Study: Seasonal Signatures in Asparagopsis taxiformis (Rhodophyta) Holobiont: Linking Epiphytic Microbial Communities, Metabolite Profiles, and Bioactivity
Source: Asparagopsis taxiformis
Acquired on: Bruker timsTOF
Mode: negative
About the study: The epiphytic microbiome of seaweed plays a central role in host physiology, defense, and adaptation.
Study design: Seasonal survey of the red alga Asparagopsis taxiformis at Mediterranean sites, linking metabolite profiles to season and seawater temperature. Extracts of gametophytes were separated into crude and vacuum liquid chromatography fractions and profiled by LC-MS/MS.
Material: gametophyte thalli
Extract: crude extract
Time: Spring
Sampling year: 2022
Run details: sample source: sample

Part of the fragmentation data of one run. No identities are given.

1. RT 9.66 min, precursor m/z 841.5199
# tall [>50%]
839.500 / 841.514
# medium [15-50%]
126.906
# short [<15%]
181.089 / 255.233 / 305.243 / 430.825 / 839.466

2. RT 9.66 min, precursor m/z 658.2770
# tall [>50%]
126.904
# medium [15-50%]
202.114 / 274.992 / 320.996 / 656.446

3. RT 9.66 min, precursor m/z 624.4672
# tall [>50%]
295.265 / 624.467
# medium [15-50%]
126.905
# short [<15%]
221.155 / 236.102 / 295.249 / 296.270

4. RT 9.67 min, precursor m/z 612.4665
# tall [>50%]
281.250 / 533.354 / 612.469
# medium [15-50%]
126.905 / 282.250 / 283.267 / 364.186 / 534.361 / 535.355
# short [<15%]
306.183

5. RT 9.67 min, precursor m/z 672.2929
# tall [>50%]
126.905 / 284.261
# medium [15-50%]
282.282 / 284.988 / 325.220 / 428.240 / 534.348

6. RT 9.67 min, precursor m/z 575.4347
# tall [>50%]
239.201 / 241.216 / 333.210 / 575.433
# medium [15-50%]
321.175
# short [<15%]
252.746

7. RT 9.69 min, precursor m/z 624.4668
# tall [>50%]
624.466
# medium [15-50%]
295.265
# short [<15%]
126.905 / 295.223 / 390.428 / 533.360 / 607.371

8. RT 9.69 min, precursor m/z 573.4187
# tall [>50%]
239.201 / 573.416
# medium [15-50%]
241.220 / 333.212
# short [<15%]
240.205 / 250.756 / 365.168

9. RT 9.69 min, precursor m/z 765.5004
# tall [>50%]
255.233
# medium [15-50%]
225.002 / 301.220 / 529.256 / 530.262

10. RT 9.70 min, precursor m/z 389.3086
# tall [>50%]
329.285 / 329.293 / 330.299

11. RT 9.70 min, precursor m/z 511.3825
# tall [>50%]
511.375
# medium [15-50%]
126.902

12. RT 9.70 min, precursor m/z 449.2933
# tall [>50%]
363.186
# medium [15-50%]
364.189 / 433.262
# short [<15%]
405.284 / 433.238 / 434.260 / 435.258

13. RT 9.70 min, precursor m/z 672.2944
# tall [>50%]
126.905 / 284.260
# medium [15-50%]
408.229 / 448.250

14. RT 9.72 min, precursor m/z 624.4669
# tall [>50%]
624.467
# short [<15%]
126.905 / 295.265 / 296.269 / 533.348

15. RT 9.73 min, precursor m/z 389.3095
# tall [>50%]
329.291

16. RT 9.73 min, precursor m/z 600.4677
# tall [>50%]
126.905
# medium [15-50%]
600.466
# short [<15%]
269.251 / 534.346

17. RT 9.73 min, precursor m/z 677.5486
# tall [>50%]
126.905

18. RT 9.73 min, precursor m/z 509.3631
# tall [>50%]
126.902 / 363.184

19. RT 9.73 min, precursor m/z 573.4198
# tall [>50%]
239.203 / 573.421
# medium [15-50%]
126.906 / 333.206 / 333.218 / 365.162

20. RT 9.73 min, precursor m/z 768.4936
# tall [>50%]
126.905 / 766.486
# medium [15-50%]
255.234 / 768.490
# short [<15%]
256.236 / 293.179 / 301.218 / 302.219

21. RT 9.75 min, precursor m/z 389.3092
# tall [>50%]
329.290

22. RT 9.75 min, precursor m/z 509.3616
# tall [>50%]
126.906 / 363.187

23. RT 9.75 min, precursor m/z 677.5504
# tall [>50%]
126.905

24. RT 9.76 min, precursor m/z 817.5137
# tall [>50%]
817.512
# medium [15-50%]
126.905 / 815.504

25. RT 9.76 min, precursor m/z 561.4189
# tall [>50%]
227.202 / 241.217 / 561.420
# medium [15-50%]
213.186 / 501.417

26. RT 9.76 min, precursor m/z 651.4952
# tall [>50%]
126.906 / 651.492

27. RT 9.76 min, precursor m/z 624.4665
# tall [>50%]
624.465
# medium [15-50%]
126.905 / 295.264
# short [<15%]
294.178

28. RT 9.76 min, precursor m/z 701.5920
# tall [>50%]
641.572
# medium [15-50%]
642.577 / 643.577
# short [<15%]
312.290

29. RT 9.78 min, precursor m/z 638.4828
# tall [>50%]
638.481
# short [<15%]
126.907 / 161.099

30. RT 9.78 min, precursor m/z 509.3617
# tall [>50%]
126.906
# medium [15-50%]
364.195 / 434.270
